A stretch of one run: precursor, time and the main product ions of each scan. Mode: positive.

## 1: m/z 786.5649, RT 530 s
60.0435/572
60.0729/23
102.0910/1000
102.1382/32
575.5043/303
575.5518/67
610.6586/27
768.8666/33
786.5687/438

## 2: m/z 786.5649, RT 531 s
60.0440/1000
60.0748/33
61.0282/32
101.0676/57
102.0910/284
225.0713/126
338.0195/22
559.0997/90

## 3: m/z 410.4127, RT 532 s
186.2213/1000
187.2248/713
187.7977/332
188.2286/232
287.2139/120
393.3143/48

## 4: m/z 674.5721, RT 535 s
43.0164/101
60.0436/1000
60.0837/52
102.0899/371

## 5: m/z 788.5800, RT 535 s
60.0442/203
61.0478/55
88.0761/40
101.0705/20
102.0914/1000
788.5784/160

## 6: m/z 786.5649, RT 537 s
60.0438/259
60.0660/25
102.0914/1000
102.1201/66
119.8416/40
221.2152/53
431.2513/160
503.3756/41
786.5628/205

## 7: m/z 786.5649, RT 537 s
43.0678/201
60.0440/1000
60.0835/42
102.0903/444
337.2906/46
400.3232/250
571.5552/28

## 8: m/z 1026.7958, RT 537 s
60.0449/1000
60.0819/75
88.1055/156
102.0988/118
102.8616/86
509.3856/331
611.4689/661
615.3959/619
615.4611/95
615.5084/35
907.7163/469
950.6060/59
971.6894/71
1026.7961/675

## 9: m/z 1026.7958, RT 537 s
60.0450/779
62.9272/160
102.0889/1000
262.2265/941
262.3097/46
396.3680/519
547.5634/349
925.4756/91

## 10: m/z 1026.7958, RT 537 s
44.9833/49
60.0453/1000
60.0738/72
101.0685/430
162.8767/38
283.8213/91
325.2375/61
855.3757/22
943.9263/175
962.5933/149

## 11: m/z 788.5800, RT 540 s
60.0442/413
102.0907/1000
575.5025/38
788.5805/242

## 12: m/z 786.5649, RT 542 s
43.0163/424
43.0459/33
60.0430/1000
60.0838/48
101.0700/329
102.0878/149
102.1261/334
372.2631/197
419.7871/43
668.5599/81
712.5139/33
772.7057/200

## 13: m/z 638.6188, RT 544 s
42.9940/40
60.0439/1000
67.0185/27
102.0924/672
102.1330/57
262.8667/41
281.2946/127
299.3033/232
538.1101/96
538.7641/39

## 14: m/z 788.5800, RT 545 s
60.0446/525
60.0846/28
101.0721/63
102.0911/1000
102.1386/25
103.0936/27
189.7693/21
788.5737/258

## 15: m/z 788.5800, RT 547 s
59.0601/22
60.0429/226
102.0909/1000
102.1410/31
788.5819/204

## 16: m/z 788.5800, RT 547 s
60.0438/841
60.0834/38
62.0473/28
102.0912/1000
203.1280/32
227.1399/22
575.5015/114
589.4886/30

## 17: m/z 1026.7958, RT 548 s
102.0892/865
102.1105/116
102.1368/29
129.0643/41
527.5908/59
921.3939/116
992.7789/171
1026.7957/1000

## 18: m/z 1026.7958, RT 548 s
60.0441/1000
60.0790/83
88.0732/88
102.0900/535
102.1327/22
395.3650/112
404.2515/33
508.7831/90
587.4645/70
620.9227/40
778.7770/66
993.5862/124

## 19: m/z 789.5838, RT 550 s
60.0442/399
60.0657/21
61.0468/244
87.0414/45
102.0907/1000
103.0951/83
261.1683/35
408.3116/46
532.4048/113
590.4695/62

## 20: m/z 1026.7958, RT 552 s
60.0437/1000
60.0718/31
60.0839/33
101.0679/24
102.0910/938
102.1413/21
131.9064/35
259.2061/42
624.3337/40
624.7779/21
928.6190/37

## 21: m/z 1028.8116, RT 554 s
60.0441/443
101.0722/187
102.0906/1000
102.1412/27
103.0944/196
247.2034/80
295.2571/36
325.2314/62
337.2749/28
436.0885/44
669.4018/83
882.7131/21
1024.0934/38
1027.0819/50
1028.8047/667

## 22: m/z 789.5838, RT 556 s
60.0448/538
101.0718/49
102.0914/1000
102.1289/48
103.0944/290
103.1370/20
271.0661/38
547.0687/30
789.5801/269

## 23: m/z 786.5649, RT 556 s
60.0444/1000
60.0742/47
101.0683/78
102.0902/726
103.0925/78
133.1021/133
780.5806/26

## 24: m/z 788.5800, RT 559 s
60.0440/426
61.0404/47
102.0914/1000
102.1419/23
103.0975/41
788.5819/152

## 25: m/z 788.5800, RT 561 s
60.0440/354
102.0911/1000
102.1295/79
103.0931/39
103.1289/47
491.3690/29
575.5052/20
788.5754/139

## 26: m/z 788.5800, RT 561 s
57.0704/33
60.0440/1000
60.0833/29
102.0907/229
263.2356/111

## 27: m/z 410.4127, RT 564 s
60.0445/163
186.2211/1000
187.1876/40
187.2241/726
188.2289/43

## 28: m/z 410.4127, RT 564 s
131.1629/191
164.0651/77
186.2213/590
187.2250/1000
187.8304/28

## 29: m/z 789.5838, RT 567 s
60.0442/656
60.0737/22
61.0465/41
101.0706/29
102.0907/1000
102.1404/35
103.0917/100
512.8361/20
784.9799/27
789.5784/263

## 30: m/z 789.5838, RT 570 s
60.0441/542
60.0736/34
102.0912/1000
102.1324/54
104.0980/103
311.0013/25
526.5839/28
789.5868/114

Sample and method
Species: Thapsia garganica
Preparation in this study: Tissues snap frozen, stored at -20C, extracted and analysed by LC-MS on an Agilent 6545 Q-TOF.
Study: Thapsia Chemical Defense
MassIVE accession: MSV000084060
